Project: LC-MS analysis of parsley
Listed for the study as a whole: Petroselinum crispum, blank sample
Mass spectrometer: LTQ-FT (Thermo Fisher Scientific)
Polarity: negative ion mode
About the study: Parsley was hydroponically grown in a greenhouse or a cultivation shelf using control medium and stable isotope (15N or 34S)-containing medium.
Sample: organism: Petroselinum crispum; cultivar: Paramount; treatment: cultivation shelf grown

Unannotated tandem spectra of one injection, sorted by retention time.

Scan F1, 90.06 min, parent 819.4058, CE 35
strong (>30%): 647.4900 665.3215 713.4086 775.5475
medium (5-30%): 399.3431 529.4290 579.2403 683.5358 731.6143 772.3309

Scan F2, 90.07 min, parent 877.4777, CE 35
strong (>30%): 638.5343 766.0579 814.3517 816.4199 832.4213 855.5327 860.4805 863.5726
medium (5-30%): 677.5104 842.3533

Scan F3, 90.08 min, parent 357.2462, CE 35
strong (>30%): 339.2597
medium (5-30%): 255.1509 285.3168 297.3180 323.1177 341.3255
weak (<5%): 187.0303 215.1820 263.0998 313.1455

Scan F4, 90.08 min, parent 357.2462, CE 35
strong (>30%): 341.2684
weak (<5%): 291.2216 315.2918 328.3434 343.3606

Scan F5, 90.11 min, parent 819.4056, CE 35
strong (>30%): 531.4404 621.4263 665.3190 772.5971 775.4062
medium (5-30%): 488.2376 573.2670 669.4653 759.0583 801.2435

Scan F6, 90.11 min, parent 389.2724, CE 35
strong (>30%): 371.3501
medium (5-30%): 372.3744 373.3487
weak (<5%): 225.2112 343.0911 353.3002 374.3889

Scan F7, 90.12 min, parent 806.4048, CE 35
strong (>30%): 592.3234 729.6955 738.7928 759.5927 761.5397 763.2949 789.5668 790.7822
medium (5-30%): 760.6082 772.4064

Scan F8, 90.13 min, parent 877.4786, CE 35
strong (>30%): 352.1200 479.5397 528.5156 536.2488 583.0534 624.4102 832.7001 845.1118 856.0231 860.0977

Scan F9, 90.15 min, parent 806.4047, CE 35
strong (>30%): 760.4443 762.0396 762.9276 788.8825 789.6161
medium (5-30%): 555.2289 654.8260 671.3551 682.6824 763.6185

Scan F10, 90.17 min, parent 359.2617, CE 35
strong (>30%): 341.3214
weak (<5%): 343.3955

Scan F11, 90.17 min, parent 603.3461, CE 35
strong (>30%): 359.2262
medium (5-30%): 277.2356 357.2527 397.8051 456.1552 473.3752 539.9651 557.3251 585.4963
weak (<5%): 475.1854

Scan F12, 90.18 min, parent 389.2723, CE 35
strong (>30%): 371.2787
medium (5-30%): 372.3580 373.4133
weak (<5%): 343.2002 345.3655 374.4292

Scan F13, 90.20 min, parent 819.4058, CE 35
strong (>30%): 522.4799 548.5280 622.3432 624.6447 628.2802 666.5186 776.4713 784.5374 801.1876 802.2302

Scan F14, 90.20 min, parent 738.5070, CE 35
strong (>30%): 279.3125
medium (5-30%): 476.3660
weak (<5%): 381.2669 458.2784 561.0438 608.3951 687.5035 703.3222 721.1429 735.6950

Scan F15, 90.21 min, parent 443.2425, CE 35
strong (>30%): 293.1095 324.0616 399.0685 415.4928 425.4767
medium (5-30%): 353.3695 355.1902 389.1208 399.7341 426.4749

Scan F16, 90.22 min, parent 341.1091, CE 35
strong (>30%): 179.0284 323.2479
medium (5-30%): 142.9531 160.9144 209.1318 284.9678 297.2786 322.3109 324.1874 325.3175

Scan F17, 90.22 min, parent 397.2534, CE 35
strong (>30%): 343.3770 353.2670 378.9624 379.8011
medium (5-30%): 325.2434 335.2751 351.1398 354.1206 361.3122 369.2398

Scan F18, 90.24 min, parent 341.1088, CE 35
strong (>30%): 178.9558 323.2764 325.2933
medium (5-30%): 113.0448 161.0062 198.8253 257.2861 296.9557 322.3645 324.2767

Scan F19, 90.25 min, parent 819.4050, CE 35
strong (>30%): 647.4315 666.3759 676.6207 776.4555 802.0419 802.7535
medium (5-30%): 565.2050 580.6166 630.6425 696.2488

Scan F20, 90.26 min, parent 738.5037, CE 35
strong (>30%): 279.3092
medium (5-30%): 566.9704 692.7255 720.2647 721.0018
weak (<5%): 476.3970 486.3322 654.0663 694.3156 705.1021

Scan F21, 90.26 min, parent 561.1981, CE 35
strong (>30%): 322.2301 361.0994 461.3112 466.2944 476.7073 477.5754 489.7258 515.1260 517.4706 524.1365

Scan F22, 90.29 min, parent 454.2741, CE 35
strong (>30%): 408.3421
medium (5-30%): 436.0421
weak (<5%): 174.8632 200.8955 410.1852

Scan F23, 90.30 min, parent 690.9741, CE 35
strong (>30%): 396.9098 543.4899 570.3034 629.6391 644.5244 645.2786 646.3512 650.7233 672.8576 673.5288

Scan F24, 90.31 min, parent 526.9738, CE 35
strong (>30%): 509.3615
medium (5-30%): 182.9637 433.7329 443.1159 462.9247 480.2772 483.2700 498.9995 508.4343 510.3849

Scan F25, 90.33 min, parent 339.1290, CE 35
strong (>30%): 207.1630 321.3046
medium (5-30%): 161.0360 182.9143 323.3348
weak (<5%): 233.1530 285.1214 294.8062 309.2908 310.7101

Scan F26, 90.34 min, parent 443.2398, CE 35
strong (>30%): 353.2656 387.4505 425.1313
medium (5-30%): 249.0092 273.2368 293.1070 328.2680 381.3129 389.4658 397.1200

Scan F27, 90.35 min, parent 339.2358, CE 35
strong (>30%): 207.1286 321.3897
medium (5-30%): 161.0352 183.1311 285.2009 295.1284 323.3005
weak (<5%): 293.1926 303.2039 320.3764

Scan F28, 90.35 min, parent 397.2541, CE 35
strong (>30%): 343.4167 353.2376 379.0694
medium (5-30%): 247.2498 333.3303 351.3932 354.2820 370.2726 380.0080 390.8373

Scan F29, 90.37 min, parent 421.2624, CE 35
strong (>30%): 325.3380 339.3505 357.2233 375.0476 377.3444 402.6580 403.3376
medium (5-30%): 271.9976 341.3393 352.8924

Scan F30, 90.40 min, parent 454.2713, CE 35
strong (>30%): 408.4346
medium (5-30%): 407.3407
weak (<5%): 175.9935 418.2439 419.3035 435.9890

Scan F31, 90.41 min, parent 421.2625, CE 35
strong (>30%): 325.3387 339.3030 357.2263 375.0617 403.1472 405.1942
medium (5-30%): 341.1029 373.2608 377.4275 393.3473

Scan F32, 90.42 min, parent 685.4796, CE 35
strong (>30%): 255.2614 279.2699
medium (5-30%): 423.3953 639.3288 656.7807
weak (<5%): 249.2766 459.4382 641.2961 666.8176 667.4431

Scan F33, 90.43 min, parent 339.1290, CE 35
strong (>30%): 207.0527 321.2192 323.2042
medium (5-30%): 112.9527 160.9610 183.1266 285.1790 295.1318
weak (<5%): 243.2158 294.2027

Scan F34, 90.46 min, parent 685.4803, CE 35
strong (>30%): 255.2007 279.3045
medium (5-30%): 423.4781 640.7306 667.7846 675.7621
weak (<5%): 261.7163 571.2673 645.9869 668.4335

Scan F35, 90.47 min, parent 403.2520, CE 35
strong (>30%): 339.3887 357.1307 385.2513 387.4121
medium (5-30%): 152.9928 315.6694 318.2359 323.3502 359.0838 361.3452

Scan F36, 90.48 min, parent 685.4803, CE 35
strong (>30%): 279.2853 280.3193 668.4893
medium (5-30%): 256.1909 557.6393 560.2809 571.0858 639.9802 643.2193 667.4940

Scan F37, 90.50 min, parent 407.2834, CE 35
strong (>30%): 389.3632
medium (5-30%): 343.3572
weak (<5%): 329.3444

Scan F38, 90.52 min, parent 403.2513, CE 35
strong (>30%): 339.3344 357.1468 385.3294 387.3791
medium (5-30%): 343.8176 351.0145 359.2365 360.2025 367.1407 384.3739

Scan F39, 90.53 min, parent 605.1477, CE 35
strong (>30%): 269.0461 473.2504 545.0980 561.0007 563.2718 587.4465
medium (5-30%): 382.1495 443.1743 521.3947 586.7531

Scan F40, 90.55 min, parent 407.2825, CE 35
strong (>30%): 389.3282
medium (5-30%): 343.4161
weak (<5%): 329.3735

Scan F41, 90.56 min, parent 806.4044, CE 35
strong (>30%): 728.3897 759.4484 762.4146 788.3863
medium (5-30%): 306.1217 591.7227 736.6093 754.3190 760.6485 770.5807

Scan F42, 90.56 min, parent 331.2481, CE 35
strong (>30%): 285.0984 313.1923
medium (5-30%): 287.1758 295.2972 299.3699
weak (<5%): 158.9732 220.2340 227.1787 253.0290 297.3287

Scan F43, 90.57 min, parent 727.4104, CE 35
strong (>30%): 681.4106
medium (5-30%): 311.1705 386.7330 401.3777 416.0181 539.4683 665.2104 667.3373 709.0355 712.0685

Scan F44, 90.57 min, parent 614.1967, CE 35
strong (>30%): 274.2253 283.9110 447.3383 559.5948 568.2071 569.5519 570.6129 595.1020 600.1047
medium (5-30%): 578.4002

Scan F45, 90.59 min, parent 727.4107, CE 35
strong (>30%): 681.4436
medium (5-30%): 341.2195 397.3868 514.8915 563.6614 615.8311 693.4302 700.3117 709.1187 712.1158

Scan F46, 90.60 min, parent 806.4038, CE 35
strong (>30%): 736.5975 762.5038 788.4489
medium (5-30%): 628.3198 644.3674 666.6326 710.4940 754.5317 759.4719 772.2319

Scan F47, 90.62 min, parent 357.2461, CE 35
strong (>30%): 339.3260
medium (5-30%): 243.2935 299.3745 315.3586 323.3098 341.3237
weak (<5%): 187.1048 255.2339 285.2386 297.2916

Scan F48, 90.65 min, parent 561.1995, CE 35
strong (>30%): 279.0587 299.2278 344.2079 359.3546 483.4388 501.7272 511.3128 514.9567 517.4432 542.5760

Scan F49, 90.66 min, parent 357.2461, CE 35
strong (>30%): 339.2882
medium (5-30%): 243.2706 271.3390 273.1111 285.3196 299.3578 313.2177 323.2628 341.3188
weak (<5%): 229.2485

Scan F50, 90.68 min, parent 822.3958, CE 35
strong (>30%): 726.3997 744.5190 778.3543 804.3796
medium (5-30%): 484.5423 534.3608 600.5191 651.5217 708.4867 760.4724

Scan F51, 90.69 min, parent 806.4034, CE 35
strong (>30%): 628.4671 754.2729 755.5116 762.7235 763.4724 788.5300 789.4046
medium (5-30%): 685.8993 693.5342 773.6086

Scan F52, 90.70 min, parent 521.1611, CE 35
strong (>30%): 487.2137 502.3773 503.3404
medium (5-30%): 278.2006 345.1218 433.3344 437.4178 465.3526 467.3467 504.2055

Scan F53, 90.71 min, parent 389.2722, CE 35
strong (>30%): 371.3263
medium (5-30%): 343.2974 372.4035 373.3950
weak (<5%): 118.8942 295.2792 301.2087 345.1992 353.4303 374.4471

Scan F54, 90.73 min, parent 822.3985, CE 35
strong (>30%): 726.5262 744.4979 778.4085
medium (5-30%): 518.5315 645.6160 659.3817 700.5426 760.4499 788.2245 804.2090

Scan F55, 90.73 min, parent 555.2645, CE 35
strong (>30%): 277.2410
medium (5-30%): 509.4716 511.3500 519.3317
weak (<5%): 217.1396 383.3307 405.2263 423.5060 510.2990 537.6093

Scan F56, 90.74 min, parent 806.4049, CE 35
strong (>30%): 693.5616 729.4068 755.5433 762.4645 763.5231 772.3958 773.6385 788.5275 789.5055
medium (5-30%): 711.4000

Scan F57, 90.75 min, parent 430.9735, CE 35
strong (>30%): 152.9142 169.0056 281.0536 413.3145
medium (5-30%): 340.3279 351.2930 399.1957 407.7572 412.4101 415.4390

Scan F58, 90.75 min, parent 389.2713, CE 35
strong (>30%): 371.3446
medium (5-30%): 372.3348 373.4002
weak (<5%): 325.2191 330.7295 342.9947 344.8822 353.1859 374.3468

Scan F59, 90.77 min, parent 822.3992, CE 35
strong (>30%): 726.4083 744.4419 745.5311 778.4643 779.4002 804.4245 805.3380
medium (5-30%): 727.4637 760.4610 761.6130

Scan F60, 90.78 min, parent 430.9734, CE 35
strong (>30%): 169.0161 281.0138 386.9174 413.4104
medium (5-30%): 153.0834 230.9686 342.3232 349.0345 384.2898 389.1976
